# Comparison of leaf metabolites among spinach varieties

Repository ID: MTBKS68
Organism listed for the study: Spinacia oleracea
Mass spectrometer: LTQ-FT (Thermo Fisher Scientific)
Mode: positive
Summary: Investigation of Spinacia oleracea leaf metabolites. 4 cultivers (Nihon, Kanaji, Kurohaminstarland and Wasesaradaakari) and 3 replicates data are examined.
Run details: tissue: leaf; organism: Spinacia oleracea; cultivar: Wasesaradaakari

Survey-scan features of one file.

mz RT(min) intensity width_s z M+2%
956.651 43.18 7.2e3 6 - -
757.588 43.18 5.1e3 11 - -
938.618 43.21 9.8e3 15 - -
306.737 43.21 8.5e3 37 - -
260.178 43.21 8.4e3 35 - -
390.763 43.21 5.9e3 12 - -
853.142 43.23 2.1e4 9 - -
391.283 43.23 9.7e3 28 - -
940.600 43.23 9.4e3 20 - -
610.269 43.23 7.6e3 14 - -
655.513 43.26 1.9e4 64 - -
744.555 43.26 1.7e4 54 - -
806.571 43.26 1.5e4 62 - -
778.410 43.26 7.8e3 17 - -
613.503 43.28 1.8e4 76 1 -
335.258 43.28 1.7e4 31 - -
743.544 43.28 1.1e4 39 - -
775.475 43.28 9.3e3 50 - -
390.781 43.30 3.6e4 54 - -
955.599 43.30 2.9e4 15 - -
780.463 43.30 1.7e4 40 - -
390.261 43.30 1.5e4 53 - -
260.189 43.30 1.2e4 21 - -
260.185 43.30 1.0e4 23 - -
775.568 43.30 9.1e3 15 - -
609.265 43.33 2.2e4 69 - -
937.635 43.33 6.3e3 17 - -
782.526 43.35 2.9e4 80 - -
775.502 43.35 2.0e4 87 1 -
957.626 43.35 1.9e4 73 - -
480.283 43.35 1.2e4 15 - -
780.420 43.35 9.0e3 21 - -
390.254 43.35 7.1e3 14 - -
389.260 43.38 2.9e4 64 2 -
541.282 43.38 1.4e4 9 - -
757.585 43.38 5.4e3 6 - -
1132.739 43.41 1.8e4 156 - -
1390.837 43.41 1.2e4 9 - -
784.566 43.41 8.3e3 17 - -
380.025 43.41 5.1e3 31 - -
378.046 43.43 7.4e3 72 - -
939.597 43.46 4.9e4 84 - -
390.272 43.46 4.5e4 86 - -
954.567 43.46 4.0e4 107 - -
754.539 43.46 1.8e4 99 - -
1495.693 43.46 1.7e4 22 - -
306.742 43.46 1.7e4 51 - -
595.472 43.46 1.6e4 32 - -
389.264 43.49 2.0e4 93 2 -
937.543 43.49 2.0e4 87 1 -
784.588 43.49 1.8e4 36 - -
389.761 43.49 1.7e4 14 - -
852.808 43.49 1.5e4 24 - -
878.549 43.49 1.5e4 10 - -
539.625 43.49 1.2e4 17 - -
781.607 43.49 1.1e4 78 - -
757.527 43.51 2.1e4 81 1 -
1120.732 43.51 2.0e4 40 - -
188.020 43.51 1.4e4 17 - -
778.447 43.51 1.3e4 40 - -
779.592 43.51 1.1e4 50 - -
249.206 43.51 1.0e4 30 - -
496.329 43.51 8.4e3 16 - -
390.758 43.51 6.2e3 19 - -
389.271 43.54 4.9e4 22 - -
390.286 43.54 2.9e4 62 2 -
957.568 43.54 1.7e4 36 - -
142.097 43.54 1.5e4 10 - -
757.575 43.54 1.3e4 23 - -
756.585 43.54 1.0e4 23 - -
778.609 43.54 7.8e3 13 - -
613.466 43.57 3.6e4 78 - -
780.603 43.57 2.7e4 53 - -
378.029 43.57 1.9e4 70 - -
778.459 43.57 1.1e4 13 - -
954.521 43.57 1.0e4 38 - -
780.403 43.57 8.3e3 11 - -
938.547 43.59 1.3e4 78 - -
937.636 43.62 9.4e3 31 - -
477.311 43.65 1.4e4 37 - -
781.465 43.65 1.2e4 19 - -
955.668 43.65 1.0e4 27 - -
236.185 43.67 4.2e3 16 - -
957.066 43.70 2.8e4 61 - -
306.743 43.70 1.8e4 47 - -
188.019 43.70 1.6e4 12 - -
253.086 43.70 1.0e4 15 - -
304.641 43.70 9.1e3 22 - -
782.496 43.70 8.5e3 60 - -
390.291 43.70 7.4e3 34 - -
389.271 43.72 4.3e4 8 - -
781.589 43.72 3.2e4 67 - -
376.031 43.72 2.5e4 23 - -
390.773 43.72 1.8e4 90 - -
335.258 43.72 1.7e4 19 - -
142.097 43.72 1.6e4 33 - -
968.633 43.72 1.5e4 53 - -
394.328 43.72 1.4e4 11 - -
260.189 43.72 1.2e4 20 - -
780.453 43.72 1.2e4 51 - -
